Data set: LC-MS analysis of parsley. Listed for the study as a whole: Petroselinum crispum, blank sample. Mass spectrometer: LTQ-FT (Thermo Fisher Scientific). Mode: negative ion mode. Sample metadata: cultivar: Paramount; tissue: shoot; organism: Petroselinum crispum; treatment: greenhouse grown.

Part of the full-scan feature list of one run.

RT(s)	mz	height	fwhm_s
2508	526.1939	1.8e4	10
2510	307.1402	6.7e4	16
2510	504.1516	3.2e4	32
2510	525.2195	2.9e4	20
2510	581.6036	2.5e4	22
2510	650.0228	2.3e4	22
2510	951.3351	2.3e4	12
2510	423.1301	2.2e4	24
2510	923.4134	1.9e4	12
2510	857.3091	1.9e4	18
2512	853.3715	3.5e4	34
2512	639.2510	2.9e4	16
2512	879.3702	2.9e4	8
2512	777.2819	2.8e4	12
2512	1035.4488	2.1e4	14
2512	491.0505	1.8e4	28
2514	653.3027	4.1e4	14
2514	723.3652	3.1e4	14
2514	463.1250	3.0e4	18
2516	337.0932	8.4e4	24
2516	473.1668	5.4e4	16
2516	579.1935	4.8e4	14
2516	515.1774	2.4e4	14
2516	613.9263	2.2e4	23
2516	545.2245	2.1e4	18
2518	569.2241	7.8e4	14
2518	499.2399	3.0e4	12
2518	526.2247	2.9e4	21
2518	581.6197	2.7e4	8
2518	819.3289	2.1e4	16
2518	361.1660	1.9e4	14
2520	737.3232	8.7e4	14
2520	679.1517	8.7e4	14
2520	465.2345	5.8e4	16
2520	681.1674	3.3e4	19
2520	691.3178	2.5e4	16
2520	645.2041	2.3e4	18
2520	895.3237	2.0e4	12
2522	761.3239	3.4e4	18
2522	837.3402	2.9e4	15
2522	1025.3133	2.9e4	15
2522	775.3028	2.3e4	15
2522	480.4769	2.0e4	12
2524	393.1769	7.9e4	17
2524	863.3193	5.6e4	23
2524	785.2504	4.3e4	21
2524	765.2816	2.9e4	15
2524	526.2427	2.5e4	12
2524	581.6381	2.5e4	22
2524	650.0639	2.2e4	23
2524	743.2034	2.0e4	17
2524	593.2817	1.9e4	29
2526	491.1773	5.1e4	17
2526	981.2518	3.5e4	12
2526	715.2458	2.6e4	19
2526	369.1194	1.9e4	21
2526	889.2610	1.8e4	15
2528	833.3081	8.7e4	17
2528	489.2377	6.8e4	15
2528	655.1515	5.4e4	12
2528	581.6145	3.1e4	21
2528	445.1717	3.1e4	15
2528	650.0407	2.6e4	12
2528	519.1620	2.2e4	25
2528	1127.3092	2.2e4	12
2528	480.4699	2.0e4	19
2528	519.2451	2.0e4	29
2528	736.7071	1.9e4	23
2528	413.1091	1.8e4	23
2530	565.2505	5.4e4	23
2530	431.1926	4.0e4	17
2530	515.2713	3.9e4	17
2530	546.1287	2.5e4	15
2530	1071.3566	2.0e4	10
2530	385.1508	1.9e4	21
2530	891.3501	1.8e4	21
2532	979.3668	6.6e4	15
2532	835.3246	4.2e4	17
2532	969.4180	2.8e4	13
2532	1035.3187	2.3e4	19
2532	543.2087	2.2e4	13
2532	526.2109	2.0e4	11
2534	593.2090	7.0e4	17
2534	971.4335	3.7e4	15
2534	549.2194	3.5e4	19
2534	633.2767	2.0e4	13
2537	981.3823	6.3e4	13
2537	526.2156	3.5e4	6
2537	433.2082	3.0e4	15
2537	579.1361	2.4e4	13
2537	973.4490	2.2e4	13
2539	879.3872	3.7e4	19
2539	584.1627	2.6e4	23
2541	545.2245	8.7e4	17
2541	381.1922	4.0e4	14
2541	881.4025	3.3e4	12
2541	797.3455	2.5e4	12
2541	861.4345	2.0e4	19
2543	493.1930	8.5e4	14
2543	651.2505	7.1e4	12
2543	469.1356	6.2e4	12
2543	423.1300	4.7e4	12
2543	749.3598	2.1e4	12
2543	1035.4496	2.0e4	17
2545	373.1871	5.3e4	10
2545	709.1626	4.9e4	17
2545	697.1621	2.1e4	23
2545	585.1830	1.9e4	17
2545	353.1820	1.9e4	14
2547	641.3035	8.2e4	39
2547	819.2930	5.9e4	12
2547	781.2198	4.3e4	21
2547	843.2571	3.6e4	15
2547	581.6274	3.0e4	10
2547	707.2928	2.7e4	15
2547	977.3512	2.1e4	12
2547	613.2145	2.0e4	14
2547	643.2252	2.0e4	28
2547	755.2412	1.9e4	15
2547	671.2565	1.8e4	17
2549	871.3245	5.2e4	15
2549	581.6089	3.7e4	19
2549	499.2404	2.8e4	15
2549	480.4548	2.8e4	26
2549	765.3185	2.2e4	13
2551	659.2197	7.9e4	17
2551	1035.2635	7.1e4	13
2551	877.3714	4.2e4	17
2551	893.3090	3.1e4	15
2551	477.1410	2.4e4	17
2551	1111.3886	2.2e4	11
2551	967.4033	2.1e4	23
2551	791.3231	1.9e4	19
2553	827.2620	9.4e4	15
2553	1015.3672	5.6e4	13
2553	581.5782	5.1e4	9
2553	417.1773	4.7e4	26
2553	526.1920	4.5e4	16
2553	650.0024	4.2e4	16
2553	613.8928	3.4e4	16
2553	325.0852	3.3e4	17
2553	690.6258	3.1e4	16
2553	1023.2632	2.9e4	20
2553	1107.3202	2.9e4	18
2553	501.1622	2.8e4	21
2553	959.3413	2.7e4	20
2553	1195.3744	2.6e4	11
2553	597.1697	2.4e4	15
2553	777.3198	2.2e4	18
2555	652.1792	7.9e4	13
2555	373.1873	7.5e4	16
2555	861.2833	5.9e4	20
2555	526.2070	5.7e4	13
2555	1381.2408	3.4e4	20
2555	959.6934	3.1e4	29
2555	581.5860	2.9e4	15
2555	863.4298	2.7e4	18
2555	1105.0057	2.6e4	20
2555	850.0150	2.2e4	20
2555	1007.3628	2.1e4	16
2555	839.1773	2.1e4	27
2555	1125.8826	2.1e4	29
2555	480.4428	1.8e4	13
2555	483.7226	1.8e4	29
2558	923.3206	9.3e4	14
2558	845.3464	8.5e4	14
2558	581.5957	5.6e4	13
2558	815.2626	5.0e4	20
2558	650.0179	4.8e4	16
2558	130.2414	4.2e4	13
2558	480.4488	4.1e4	11
2558	613.9066	4.0e4	18
2558	835.3613	3.7e4	18
2558	736.6830	3.6e4	18
2558	690.6431	3.6e4	20
2558	552.5167	3.5e4	13
2558	526.1987	3.4e4	11
2558	651.2176	3.2e4	23
2558	1120.6289	3.1e4	26
2558	1124.1261	3.0e4	31
2558	1127.6447	2.7e4	27
2558	419.1929	2.6e4	28
2558	442.0173	2.6e4	28
2558	673.1757	2.6e4	25
2558	713.3039	2.6e4	18
2558	381.0490	2.1e4	14
2558	847.0698	2.1e4	31
2558	334.8607	2.1e4	14
2558	518.8411	2.0e4	29
2558	502.2890	2.0e4	16
2558	633.2408	1.9e4	24
2558	545.1890	1.9e4	16
2558	846.0752	1.8e4	33
2560	327.0978	9.6e4	20
2560	1069.3796	7.4e4	18
2560	1051.2955	4.2e4	22
2560	742.2657	3.5e4	27
2560	751.3042	2.6e4	16
2560	1122.3750	2.5e4	25
2560	673.2287	2.0e4	41
